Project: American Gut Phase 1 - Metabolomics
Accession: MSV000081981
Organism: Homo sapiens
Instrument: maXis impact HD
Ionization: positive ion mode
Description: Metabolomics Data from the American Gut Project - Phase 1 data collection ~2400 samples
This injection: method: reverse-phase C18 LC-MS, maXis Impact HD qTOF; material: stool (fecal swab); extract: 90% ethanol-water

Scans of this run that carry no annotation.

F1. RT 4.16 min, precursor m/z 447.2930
data = [(447.292, 999), (428.315, 913), (429.320, 264), (430.327, 109), (128.071, 68), (161.131, 50), (428.265, 35), (431.309, 31), (445.246, 26), (180.105, 24), (137.047, 23), (427.979, 23), (435.706, 22), (445.192, 22)]

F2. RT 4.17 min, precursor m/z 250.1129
data = [(250.111, 999), (182.048, 819), (194.051, 218), (134.047, 204), (165.024, 159), (183.052, 105), (135.046, 86), (147.013, 64), (188.072, 59), (208.998, 56), (191.137, 54), (160.079, 51), (234.065, 47), (226.105, 46)]

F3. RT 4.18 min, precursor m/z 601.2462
data = [(601.245, 999), (599.266, 367), (126.088, 23), (89.059, 21), (133.088, 21), (599.042, 21), (146.099, 20), (245.171, 19), (585.351, 17), (400.035, 17), (283.103, 16), (289.199, 16), (583.283, 16), (567.893, 16)]

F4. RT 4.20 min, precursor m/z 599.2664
data = [(599.270, 999), (89.063, 199), (597.341, 199), (596.345, 166), (173.076, 114), (201.148, 107), (562.231, 100), (87.043, 96), (597.280, 93), (133.083, 91), (419.220, 91), (345.160, 84), (525.306, 82), (597.387, 82)]

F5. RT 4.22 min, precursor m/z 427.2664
data = [(427.266, 999), (425.306, 120), (180.059, 116), (425.237, 105), (425.183, 92), (128.071, 83), (197.124, 81), (150.058, 79), (89.061, 73), (326.666, 68), (99.043, 62), (135.118, 62), (164.063, 62), (191.148, 62)]

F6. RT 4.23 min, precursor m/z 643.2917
data = [(643.294, 999), (443.220, 101), (177.113, 94), (89.058, 59), (573.715, 55), (641.313, 55), (103.038, 54), (327.117, 53), (121.100, 52), (515.227, 47), (525.273, 45), (623.305, 45), (249.133, 43), (180.100, 40)]

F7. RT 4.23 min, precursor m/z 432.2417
data = [(432.237, 999), (414.235, 725), (146.027, 561), (293.210, 364), (414.338, 355), (228.104, 151), (182.099, 145), (276.130, 143), (144.043, 141), (294.211, 141), (172.083, 120), (332.159, 116), (396.216, 111), (211.132, 107)]

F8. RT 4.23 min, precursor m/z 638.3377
data = [(207.063, 999), (638.343, 586), (133.085, 378), (208.067, 339), (621.310, 241), (301.157, 209), (635.361, 148), (635.832, 143), (221.135, 137), (622.307, 126), (163.039, 122), (89.061, 104), (635.228, 93), (344.171, 87)]

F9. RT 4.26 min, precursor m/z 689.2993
data = [(689.301, 999), (687.319, 196), (687.262, 25), (155.069, 17), (455.185, 14), (144.080, 12), (632.413, 12), (651.321, 10), (446.741, 10), (265.166, 10), (197.086, 9), (687.571, 9), (199.124, 9), (457.176, 9)]

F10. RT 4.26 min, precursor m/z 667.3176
data = [(207.065, 999), (433.206, 814), (155.069, 744), (217.108, 632), (173.080, 546), (389.175, 389), (163.039, 334), (133.086, 328), (177.112, 273), (649.302, 270), (434.215, 237), (561.255, 170), (261.129, 152), (118.071, 131)]

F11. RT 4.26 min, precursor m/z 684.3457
data = [(207.066, 999), (682.368, 632), (433.213, 557), (163.038, 426), (684.351, 358), (155.070, 355), (217.105, 342), (173.081, 324), (561.260, 212), (208.068, 209), (177.114, 174), (389.182, 168), (434.221, 168), (345.157, 149)]

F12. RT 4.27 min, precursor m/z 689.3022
data = [(689.301, 999), (687.321, 267), (461.202, 31), (503.738, 27), (667.204, 26), (133.088, 25), (86.099, 25), (183.084, 25), (665.265, 23), (687.044, 23), (512.688, 23), (178.118, 22), (349.147, 22), (132.082, 21)]

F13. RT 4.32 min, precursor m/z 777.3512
data = [(777.357, 999), (775.370, 241), (320.135, 57), (415.269, 45), (133.087, 44), (773.330, 43), (631.968, 42), (757.350, 42), (433.200, 41), (677.666, 41), (214.015, 40), (485.307, 40), (618.242, 39), (775.146, 39)]

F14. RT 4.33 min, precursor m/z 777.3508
data = [(777.351, 999), (775.374, 224), (403.769, 56), (773.312, 54), (208.145, 52), (155.069, 49), (698.987, 46), (735.614, 46), (87.047, 45), (133.087, 45), (523.078, 45), (321.852, 44), (713.356, 41), (311.131, 40)]

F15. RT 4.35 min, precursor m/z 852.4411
data = [(852.444, 999), (835.419, 224), (159.093, 105), (156.073, 89), (120.079, 86), (136.076, 85), (610.299, 72), (170.058, 65), (300.167, 65), (690.949, 64), (531.277, 59), (261.157, 56), (300.328, 56), (389.170, 55)]

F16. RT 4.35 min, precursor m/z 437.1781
data = [(437.182, 999), (377.151, 231), (435.273, 184), (235.144, 152), (157.107, 143), (317.140, 127), (435.220, 127), (165.092, 117), (91.058, 114), (125.037, 114), (133.102, 114), (349.691, 111), (158.053, 108), (343.255, 108)]

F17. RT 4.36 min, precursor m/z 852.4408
data = [(852.439, 999), (159.091, 77), (129.103, 76), (311.134, 73), (835.422, 65), (301.131, 63), (271.159, 57), (707.320, 55), (130.063, 54), (139.074, 53), (708.322, 52), (132.079, 51), (226.118, 47), (273.138, 47)]

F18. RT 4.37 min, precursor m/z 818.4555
data = [(818.459, 999), (277.155, 186), (249.161, 172), (226.117, 156), (636.957, 132), (801.442, 132), (186.953, 113), (179.098, 110), (214.096, 110), (266.105, 110), (814.440, 110), (400.217, 105), (554.420, 105), (815.428, 102)]

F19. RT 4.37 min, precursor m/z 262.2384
data = [(262.238, 999), (214.217, 230), (215.217, 100), (200.060, 97), (232.125, 97), (113.062, 89), (179.898, 72), (122.084, 61), (144.079, 58), (243.152, 55), (164.981, 50), (221.006, 47)]

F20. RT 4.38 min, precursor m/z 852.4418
data = [(852.444, 999), (301.129, 97), (311.139, 95), (283.145, 85), (835.414, 80), (159.087, 78), (226.121, 78), (834.435, 74), (543.317, 66), (379.208, 64), (245.127, 59), (592.280, 59), (270.152, 54), (524.321, 52)]

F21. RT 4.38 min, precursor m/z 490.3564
data = [(490.357, 999), (412.326, 347), (430.331, 345), (161.133, 224), (121.103, 152), (188.102, 152), (145.100, 137), (431.349, 123), (451.315, 116), (487.266, 112), (410.303, 107), (219.139, 105), (274.228, 101), (428.325, 99)]

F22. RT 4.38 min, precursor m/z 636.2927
data = [(636.289, 999), (511.204, 217), (512.223, 126), (257.127, 116), (177.110, 103), (159.113, 99), (122.057, 92), (633.386, 90), (634.375, 90), (271.147, 88), (378.154, 88), (385.147, 88), (537.323, 88), (634.320, 86)]

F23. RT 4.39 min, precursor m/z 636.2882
data = [(636.289, 999), (511.206, 202), (329.145, 121), (330.151, 104), (633.342, 104), (315.168, 84), (257.128, 81), (622.031, 66), (634.336, 64), (633.270, 63), (271.146, 61), (89.059, 56), (451.170, 54), (331.159, 53)]

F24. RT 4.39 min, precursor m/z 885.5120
data = [(885.512, 999), (883.490, 236), (635.347, 234), (760.430, 168), (343.168, 106), (509.262, 100), (761.426, 100), (510.253, 93), (882.426, 89), (125.060, 85), (221.131, 81), (448.216, 77), (141.054, 75), (436.219, 73)]

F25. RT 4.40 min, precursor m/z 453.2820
data = [(453.288, 999), (438.251, 141), (416.021, 130), (433.311, 130), (451.232, 122), (142.058, 119), (117.094, 111), (85.065, 108), (431.248, 108), (254.164, 105), (351.240, 105), (101.060, 102), (213.163, 100), (86.098, 97)]

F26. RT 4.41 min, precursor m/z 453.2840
data = [(453.285, 999), (207.062, 156), (163.039, 112), (133.086, 106), (351.256, 106), (451.269, 95), (149.101, 89), (171.108, 81), (450.294, 81), (213.138, 75), (387.165, 75), (259.155, 73), (243.130, 71), (293.207, 71)]

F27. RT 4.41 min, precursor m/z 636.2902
data = [(636.296, 999), (511.206, 248), (221.142, 180), (180.101, 143), (89.065, 140), (634.274, 135), (149.074, 119), (160.047, 111), (239.148, 106), (324.135, 106), (633.195, 106), (133.085, 98), (379.950, 98), (512.216, 95)]

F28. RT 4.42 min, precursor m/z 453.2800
data = [(453.283, 999), (451.245, 169), (450.291, 127), (451.213, 100), (211.147, 95), (245.226, 95), (251.159, 84), (306.195, 84), (292.053, 82), (79.056, 80), (215.116, 80), (87.046, 78), (259.159, 78), (415.322, 78)]

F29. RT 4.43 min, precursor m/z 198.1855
data = [(198.183, 999), (125.057, 107), (187.038, 85), (155.072, 82), (128.142, 59), (145.101, 53), (110.970, 50), (124.967, 46), (83.050, 41), (101.013, 41), (146.964, 37)]

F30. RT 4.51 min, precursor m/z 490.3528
data = [(490.357, 999), (430.330, 479), (273.220, 199), (431.335, 117), (161.135, 110), (121.063, 107), (412.313, 94), (487.285, 94), (271.201, 87), (472.346, 86), (135.117, 78), (121.102, 74), (274.225, 73), (401.294, 65)]

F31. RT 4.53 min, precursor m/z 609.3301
data = [(609.333, 999), (484.245, 729), (331.167, 444), (485.244, 279), (317.143, 240), (89.063, 202), (607.368, 157), (344.177, 136), (285.186, 130), (486.265, 119), (380.301, 108), (291.181, 102), (427.089, 94), (271.141, 87)]

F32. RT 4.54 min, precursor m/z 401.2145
data = [(401.213, 999), (231.086, 127), (399.347, 109), (377.000, 30), (349.213, 29), (399.139, 25), (399.247, 24), (166.879, 22), (383.209, 22), (153.094, 20), (257.161, 20), (121.099, 18), (176.155, 18), (240.156, 17)]

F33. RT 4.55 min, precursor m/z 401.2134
data = [(401.214, 999), (231.081, 149), (399.346, 43), (381.313, 41), (398.339, 31), (343.209, 28), (380.234, 23), (151.078, 21), (232.086, 20), (339.239, 19), (363.263, 19), (366.961, 19), (141.001, 18), (141.049, 18)]

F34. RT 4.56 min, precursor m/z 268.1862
data = [(268.187, 999), (196.015, 65), (199.159, 63), (121.065, 62), (83.088, 58), (84.082, 54), (212.114, 54), (223.118, 54), (221.136, 49), (135.082, 47), (130.049, 40), (165.023, 40), (213.039, 36), (105.069, 34)]

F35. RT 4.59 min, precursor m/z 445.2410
data = [(445.238, 999), (275.107, 106), (276.112, 48), (443.269, 45), (387.241, 40), (159.807, 26), (207.059, 25), (240.104, 24), (440.225, 24), (426.723, 24), (155.115, 23), (196.111, 23), (210.141, 22), (289.133, 22)]

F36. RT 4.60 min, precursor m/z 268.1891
data = [(268.186, 999), (183.075, 122), (238.076, 70), (161.064, 68), (232.126, 65), (254.963, 63), (217.011, 61), (259.142, 59), (97.027, 47)]

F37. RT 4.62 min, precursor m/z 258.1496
data = [(258.148, 999), (184.078, 146), (198.092, 139), (174.055, 67), (185.083, 64), (231.166, 48), (172.073, 44), (212.086, 42), (183.066, 41), (240.134, 41), (193.094, 40), (214.117, 40), (216.150, 37), (146.057, 36)]

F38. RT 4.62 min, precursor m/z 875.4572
data = [(875.458, 999), (159.091, 262), (689.386, 177), (873.402, 162), (858.430, 146), (209.090, 134), (610.813, 131), (144.082, 126), (130.116, 118), (212.092, 118), (341.124, 116), (137.064, 103), (226.118, 100), (392.186, 100)]

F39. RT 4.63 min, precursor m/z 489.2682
data = [(489.268, 999), (428.315, 361), (319.139, 130), (271.208, 127), (161.131, 103), (429.320, 83), (410.306, 79), (487.337, 77), (161.097, 66), (470.336, 62), (381.276, 57), (406.217, 49), (201.167, 46), (411.295, 43)]

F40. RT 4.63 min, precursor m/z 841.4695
data = [(841.470, 999), (170.060, 91), (824.436, 91), (429.226, 85), (187.086, 78), (129.101, 74), (159.086, 74), (300.175, 71), (272.172, 65), (412.195, 64), (825.468, 64), (302.130, 54), (510.279, 52), (411.220, 51)]

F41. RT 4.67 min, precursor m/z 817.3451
data = [(817.345, 999), (329.204, 32), (368.205, 32), (380.302, 32), (203.055, 31), (427.244, 30), (650.315, 29), (133.085, 29), (454.192, 29), (191.110, 25), (231.180, 25), (605.111, 25), (160.038, 24), (469.279, 24)]

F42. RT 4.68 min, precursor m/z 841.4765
data = [(841.472, 999), (272.174, 102), (243.144, 95), (487.336, 87), (225.140, 69), (413.265, 65), (141.068, 62), (824.437, 62), (838.469, 60), (238.128, 53), (412.198, 51), (839.350, 50), (159.093, 49), (748.121, 49)]

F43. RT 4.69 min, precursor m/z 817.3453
data = [(817.346, 999), (693.853, 57), (484.147, 54), (410.278, 51), (423.943, 51), (254.123, 49), (445.291, 49), (608.325, 49), (332.043, 47), (287.146, 46), (437.340, 46), (815.368, 46), (703.438, 45), (814.511, 45)]

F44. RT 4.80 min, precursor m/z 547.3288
data = [(547.323, 999), (255.149, 605), (422.243, 582), (423.252, 538), (545.316, 268), (153.125, 133), (544.281, 129), (121.100, 104), (256.147, 93), (406.232, 93), (260.171, 89), (334.192, 89), (265.205, 86), (363.231, 86)]

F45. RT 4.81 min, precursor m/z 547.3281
data = [(547.325, 999), (422.241, 584), (255.150, 265), (423.242, 219), (545.319, 214), (545.270, 72), (545.117, 61), (240.125, 58), (544.350, 57), (211.915, 54), (256.154, 53), (529.319, 53), (531.309, 50), (527.313, 47)]

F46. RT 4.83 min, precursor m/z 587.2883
data = [(587.284, 999), (255.151, 201), (343.129, 180), (558.018, 147), (584.853, 123), (89.063, 111), (257.160, 99), (411.213, 99), (584.249, 99), (319.237, 97), (343.714, 97), (525.109, 97), (465.226, 90), (525.252, 88)]

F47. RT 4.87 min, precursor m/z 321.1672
data = [(321.170, 999), (262.163, 189), (261.142, 166), (301.128, 138), (298.683, 102), (300.148, 97), (131.076, 87), (232.182, 87), (156.079, 74), (273.220, 74), (89.057, 69), (171.136, 66), (311.190, 66), (319.136, 64)]

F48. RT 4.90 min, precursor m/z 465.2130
data = [(465.208, 999), (405.188, 279), (463.240, 169), (151.074, 136), (205.161, 131), (387.201, 131), (345.167, 108), (252.050, 105), (170.065, 100), (207.138, 95), (164.074, 92), (183.117, 92), (449.263, 92), (111.080, 90)]

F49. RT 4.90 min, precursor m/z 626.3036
data = [(623.032, 999), (624.033, 305), (595.351, 170), (345.182, 79), (541.011, 76), (596.356, 65), (532.177, 57), (470.262, 54), (476.996, 46), (245.936, 45), (478.988, 43), (456.988, 40), (622.030, 40), (299.257, 37)]

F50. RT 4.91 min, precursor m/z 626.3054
data = [(623.031, 999), (624.031, 266), (470.264, 133), (595.351, 130), (345.179, 86), (245.936, 86), (541.010, 81), (596.356, 53), (247.928, 51), (394.968, 44), (331.954, 38), (289.941, 38), (542.009, 38), (287.945, 35)]

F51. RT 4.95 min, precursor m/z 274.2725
data = [(274.272, 999), (256.261, 132), (106.086, 67), (102.091, 61), (256.230, 55), (88.077, 54), (137.137, 42), (181.160, 37), (129.101, 36), (207.069, 36), (241.123, 33), (214.205, 32), (220.908, 32), (157.096, 29)]

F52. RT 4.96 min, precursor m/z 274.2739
data = [(274.273, 999), (106.088, 65), (256.264, 57), (252.110, 42), (162.061, 40), (256.222, 38), (236.136, 37), (132.074, 36), (213.133, 31), (102.092, 28), (151.002, 28), (183.067, 28), (184.073, 28), (255.117, 28)]

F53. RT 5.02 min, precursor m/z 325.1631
data = [(325.163, 999), (265.138, 145), (323.183, 113), (98.982, 101), (250.995, 101), (123.119, 80), (220.130, 71), (220.102, 69), (323.087, 69), (174.991, 67), (87.046, 61), (314.190, 61), (323.229, 61), (83.087, 59)]

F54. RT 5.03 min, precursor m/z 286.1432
data = [(286.141, 999), (201.054, 448), (135.045, 171), (143.049, 121), (173.062, 101), (202.056, 71), (115.056, 66), (171.045, 66), (172.044, 34), (127.109, 26), (151.024, 23), (189.036, 23), (157.089, 22), (247.169, 22)]

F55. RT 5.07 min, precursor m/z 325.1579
data = [(325.162, 999), (323.182, 250), (123.116, 248), (265.137, 59), (263.163, 43), (187.153, 37), (102.057, 34), (163.152, 33), (243.153, 32), (111.975, 28), (277.971, 25), (293.136, 25), (207.131, 24), (182.175, 23)]

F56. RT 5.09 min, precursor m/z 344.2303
data = [(121.065, 999), (269.189, 561), (297.219, 267), (325.216, 239), (135.119, 226), (147.079, 191), (298.221, 151), (147.119, 134), (307.205, 110), (326.219, 109), (173.094, 108), (163.152, 107), (121.100, 94), (122.069, 94)]

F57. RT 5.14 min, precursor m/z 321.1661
data = [(321.168, 999), (85.066, 311), (123.117, 289), (319.233, 273), (319.317, 213), (121.103, 207), (116.995, 191), (233.083, 175), (257.304, 175), (319.293, 175), (139.026, 164), (290.159, 158), (319.184, 158), (164.152, 147)]

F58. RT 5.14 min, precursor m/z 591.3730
data = [(591.374, 999), (589.366, 165), (577.138, 147), (128.061, 134), (577.254, 120), (533.369, 118), (469.239, 105), (589.326, 94), (234.977, 91), (237.073, 91), (429.119, 89), (193.048, 82), (445.241, 82), (589.277, 82)]

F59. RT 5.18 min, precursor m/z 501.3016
data = [(501.302, 999), (463.330, 123), (443.301, 99), (297.151, 65), (445.307, 44), (499.293, 43), (125.092, 40), (498.337, 35), (409.165, 33), (499.369, 32), (485.328, 31), (103.043, 30), (279.230, 30), (147.108, 30)]

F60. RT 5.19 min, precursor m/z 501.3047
data = [(501.304, 999), (481.366, 31), (499.299, 31), (89.060, 28), (490.650, 26), (103.040, 26), (311.255, 25), (498.333, 25), (463.323, 24), (486.284, 22), (464.324, 22), (482.289, 22), (487.348, 22), (335.692, 21)]
